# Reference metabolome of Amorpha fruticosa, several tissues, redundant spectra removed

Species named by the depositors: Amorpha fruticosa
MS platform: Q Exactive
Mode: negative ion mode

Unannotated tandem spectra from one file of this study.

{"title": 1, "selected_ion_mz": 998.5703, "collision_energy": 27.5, "ms2": {"71.4073": 999, "124.8034": 457, "125.2522": 596, "162.7673": 480, "171.7797": 519, "280.3755": 433, "521.0671": 565, "615.2349": 498, "995.8526": 576}}

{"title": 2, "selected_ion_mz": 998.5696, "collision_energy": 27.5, "ms2": {"86.8678": 592, "134.1637": 560, "160.8447": 542, "184.2318": 656, "188.9958": 595, "277.2177": 999, "446.7819": 642, "446.9347": 639, "526.1212": 677}}

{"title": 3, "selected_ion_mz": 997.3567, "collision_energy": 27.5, "ms2": {"99.0452": 44, "101.0248": 21, "109.0297": 22, "133.0296": 109, "163.0402": 29, "165.0194": 20, "175.0398": 28, "284.0328": 95, "285.0408": 71, "297.0406": 165, "298.0484": 91, "299.0561": 182, "311.0564": 26, "327.0511": 999, "328.0546": 54, "339.0514": 35, "357.0617": 271, "369.0617": 26, "447.0934": 951, "448.0966": 79, "549.2554": 126}}

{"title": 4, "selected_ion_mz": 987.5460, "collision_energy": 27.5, "ms2": {"71.0139": 105, "169.1205": 105, "277.2169": 659, "278.2210": 154, "293.2127": 999, "379.1214": 108, "397.1355": 694, "415.1452": 172, "441.3288": 124, "525.6794": 115, "585.9462": 126, "782.5802": 122, "987.5502": 487}}

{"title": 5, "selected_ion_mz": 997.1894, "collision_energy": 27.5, "ms2": {"107.0140": 21, "151.0037": 72, "178.9987": 35, "243.0298": 69, "255.0300": 204, "271.0248": 400, "272.0300": 31, "285.0398": 20, "300.0276": 792, "301.0348": 302, "463.0883": 20, "505.0990": 999, "506.1020": 92}}

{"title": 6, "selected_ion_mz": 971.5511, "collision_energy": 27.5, "ms2": {"101.0244": 76, "113.0236": 66, "277.2170": 999, "292.1572": 73, "305.0876": 72, "320.1932": 81, "379.1252": 130, "397.1352": 370, "415.1428": 85, "531.1010": 79, "971.5521": 236}}

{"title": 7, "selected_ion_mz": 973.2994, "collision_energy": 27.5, "ms2": {"71.0139": 42, "73.0295": 39, "101.0246": 44, "117.0348": 28, "268.0378": 71, "269.0457": 999, "270.0492": 48, "311.0566": 29, "473.1094": 55}}

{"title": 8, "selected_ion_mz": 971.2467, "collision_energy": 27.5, "ms2": {"148.0532": 225, "163.0766": 177, "239.0351": 33, "240.0430": 21, "267.0298": 24, "268.0378": 177, "296.0327": 612, "297.0363": 38, "311.0562": 999, "312.0596": 60, "321.0405": 38, "353.0671": 32}}

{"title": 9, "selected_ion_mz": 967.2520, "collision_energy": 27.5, "ms2": {"122.0375": 148, "171.0817": 78, "213.0923": 999, "214.0957": 54, "239.0714": 79, "257.0822": 27, "284.0331": 37, "299.0562": 65, "419.1349": 908, "420.1386": 82}}

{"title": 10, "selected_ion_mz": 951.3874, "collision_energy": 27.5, "ms2": {"71.0139": 20, "99.0452": 32, "122.0375": 148, "125.0247": 25, "171.0816": 81, "213.0923": 999, "214.0957": 67, "239.0714": 80, "257.0818": 28, "419.1351": 988, "420.1384": 83, "531.2458": 39}}

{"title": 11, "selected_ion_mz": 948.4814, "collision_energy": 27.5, "ms2": {"88.9881": 376, "96.9603": 819, "209.1188": 999, "277.2182": 561, "499.9240": 348}}

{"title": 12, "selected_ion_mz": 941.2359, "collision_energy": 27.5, "ms2": {"148.0532": 97, "163.0766": 74, "252.0431": 20, "253.0507": 255, "281.0457": 999, "282.0491": 73}}

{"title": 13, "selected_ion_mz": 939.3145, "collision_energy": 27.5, "ms2": {"71.0139": 21, "133.0296": 68, "175.0405": 20, "284.0326": 50, "285.0406": 103, "297.0406": 146, "298.0482": 110, "299.0559": 84, "311.0558": 34, "327.0512": 443, "328.0546": 27, "339.0517": 51, "357.0620": 368, "387.2020": 23, "429.0840": 39, "447.0935": 999, "448.0975": 90}}

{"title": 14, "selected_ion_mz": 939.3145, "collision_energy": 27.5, "ms2": {"71.0138": 20, "133.0297": 58, "175.0402": 24, "284.0322": 45, "285.0404": 97, "297.0406": 128, "298.0485": 110, "299.0557": 80, "311.0575": 43, "327.0512": 420, "328.0541": 27, "339.0503": 54, "357.0616": 328, "429.0826": 39, "447.0934": 999, "447.2244": 27, "448.0966": 87}}

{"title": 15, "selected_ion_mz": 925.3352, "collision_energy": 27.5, "ms2": {"133.0298": 22, "151.0036": 27, "284.0328": 342, "285.0406": 831, "286.0441": 63, "447.0934": 999, "448.0965": 119}}

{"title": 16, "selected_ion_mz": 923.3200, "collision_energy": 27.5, "ms2": {"71.0139": 35, "73.0295": 36, "101.0246": 38, "113.0247": 30, "133.0298": 26, "151.0038": 26, "284.0329": 346, "285.0406": 789, "286.0440": 55, "300.0282": 20, "327.0508": 59, "371.2075": 28, "431.2289": 52, "447.0934": 999, "448.0969": 106}}

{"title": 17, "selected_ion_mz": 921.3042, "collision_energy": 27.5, "ms2": {"109.0297": 22, "133.0296": 114, "163.0402": 27, "165.0194": 20, "175.0402": 26, "284.0328": 89, "285.0407": 80, "297.0407": 158, "298.0482": 92, "299.0561": 184, "311.0562": 25, "327.0511": 999, "328.0545": 80, "339.0510": 31, "357.0618": 272, "369.0618": 25, "447.0934": 974, "448.0966": 108}}

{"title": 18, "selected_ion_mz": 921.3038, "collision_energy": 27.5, "ms2": {"133.0297": 108, "163.0403": 29, "175.0399": 33, "284.0325": 88, "285.0398": 71, "297.0406": 155, "298.0479": 79, "299.0560": 161, "311.0560": 28, "327.0510": 999, "328.0546": 86, "339.0522": 33, "357.0616": 260, "358.0652": 29, "369.0611": 29, "447.0933": 996, "448.0966": 105, "449.1002": 20}}

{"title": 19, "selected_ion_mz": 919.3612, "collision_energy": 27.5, "ms2": {"122.0375": 83, "171.0818": 46, "213.0924": 999, "214.0959": 55, "417.1554": 43}}

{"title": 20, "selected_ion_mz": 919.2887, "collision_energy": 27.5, "ms2": {"133.0296": 100, "163.0402": 26, "175.0397": 21, "284.0327": 81, "285.0408": 64, "297.0406": 147, "298.0479": 79, "299.0562": 165, "311.0571": 21, "327.0512": 964, "328.0547": 76, "339.0522": 33, "357.0619": 246, "369.0611": 26, "447.0936": 999, "448.0969": 104}}

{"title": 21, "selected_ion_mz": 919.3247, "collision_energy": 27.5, "ms2": {"71.0139": 34, "89.0246": 33, "125.0247": 20, "148.0532": 999, "149.0563": 37, "163.0767": 951, "164.0798": 43, "213.0921": 38, "293.0880": 46, "507.1876": 92}}

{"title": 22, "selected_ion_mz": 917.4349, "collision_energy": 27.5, "ms2": {"71.0139": 40, "78.9860": 39, "79.9573": 57, "80.9652": 427, "94.9809": 108, "96.9603": 21, "122.9757": 33, "134.9755": 35, "148.9914": 37, "152.9868": 39, "164.9866": 88, "206.9971": 23, "225.0076": 127, "225.0920": 175, "237.0918": 55, "295.1703": 197, "296.1736": 23, "299.0446": 27, "339.1602": 570, "340.1631": 57, "555.2844": 999, "556.2883": 128, "917.4369": 54}}

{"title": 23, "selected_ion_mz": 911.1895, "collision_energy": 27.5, "ms2": {"151.0036": 76, "178.9986": 38, "243.0301": 50, "255.0300": 145, "256.0358": 20, "271.0248": 307, "272.0283": 23, "284.0327": 200, "285.0405": 425, "286.0447": 32, "300.0276": 639, "301.0349": 326, "447.0937": 482, "448.0964": 52, "463.0884": 999, "464.0913": 90}}

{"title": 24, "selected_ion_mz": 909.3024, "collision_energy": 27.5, "ms2": {"71.0139": 24, "113.0247": 21, "151.0038": 69, "178.9990": 30, "243.0298": 55, "255.0300": 159, "271.0251": 326, "272.0298": 28, "300.0278": 679, "301.0351": 391, "302.0385": 25, "371.2078": 32, "431.2290": 85, "433.0772": 999, "434.0808": 92}}

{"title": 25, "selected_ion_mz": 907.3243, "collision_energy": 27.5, "ms2": {"71.0139": 33, "73.0296": 44, "83.0140": 21, "101.0246": 36, "109.0295": 23, "133.0296": 123, "135.0451": 35, "149.0244": 24, "151.0039": 52, "163.0042": 30, "175.0399": 27, "255.0294": 31, "271.0252": 48, "284.0327": 126, "285.0406": 445, "286.0430": 31, "297.0407": 195, "298.0480": 85, "299.0557": 145, "300.0277": 84, "301.0361": 51, "311.0567": 41, "327.0511": 999, "328.0548": 80, "339.0519": 40, "357.0618": 503, "358.0649": 40, "369.0636": 51, "447.0934": 775, "448.0982": 76}}

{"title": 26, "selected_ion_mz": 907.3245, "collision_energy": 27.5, "ms2": {"71.0139": 36, "101.0244": 22, "113.0246": 28, "117.0347": 79, "135.0450": 20, "149.0241": 26, "161.0246": 29, "163.0401": 31, "268.0385": 23, "269.0449": 25, "281.0465": 25, "283.0614": 434, "284.0643": 41, "293.0455": 22, "311.0563": 746, "312.0594": 82, "323.0555": 35, "341.0667": 69, "371.2072": 119, "389.2195": 34, "431.0985": 999, "431.2259": 159, "432.1021": 147, "433.1041": 32, "463.0874": 30}}

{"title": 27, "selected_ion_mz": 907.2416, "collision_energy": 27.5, "ms2": {"99.0452": 24, "133.0296": 27, "151.0040": 27, "256.0378": 21, "284.0328": 412, "285.0404": 710, "286.0441": 52, "489.1039": 999, "490.1078": 112, "533.2607": 24}}

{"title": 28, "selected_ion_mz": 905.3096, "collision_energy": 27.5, "ms2": {"71.0138": 25, "101.0246": 23, "109.0296": 21, "133.0295": 104, "163.0039": 21, "163.0402": 22, "199.0398": 21, "284.0327": 91, "285.0407": 198, "297.0408": 205, "298.0480": 78, "299.0563": 120, "311.0569": 26, "327.0511": 999, "328.0553": 75, "339.0512": 40, "357.0618": 428, "358.0638": 30, "369.0619": 45, "393.0626": 26, "447.0936": 519, "448.0978": 59}}

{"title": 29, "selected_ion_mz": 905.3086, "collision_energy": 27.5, "ms2": {"71.0139": 35, "73.0296": 23, "101.0246": 31, "117.0347": 78, "153.0921": 30, "161.0243": 24, "163.0402": 30, "225.1498": 47, "268.0378": 22, "269.0450": 22, "281.0456": 28, "282.0535": 20, "283.0614": 435, "284.0650": 37, "311.0562": 782, "312.0600": 77, "323.0563": 34, "341.0669": 66, "369.1921": 56, "429.2133": 91, "431.0985": 999, "432.1021": 114}}

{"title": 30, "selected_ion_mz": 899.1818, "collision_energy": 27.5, "ms2": {"117.0350": 51, "163.0403": 22, "269.0446": 27, "271.0250": 30, "283.0614": 337, "284.0655": 29, "300.0280": 62, "301.0341": 23, "311.0563": 665, "312.0586": 44, "341.0663": 83, "431.0984": 999, "432.1009": 108, "609.1459": 110}}
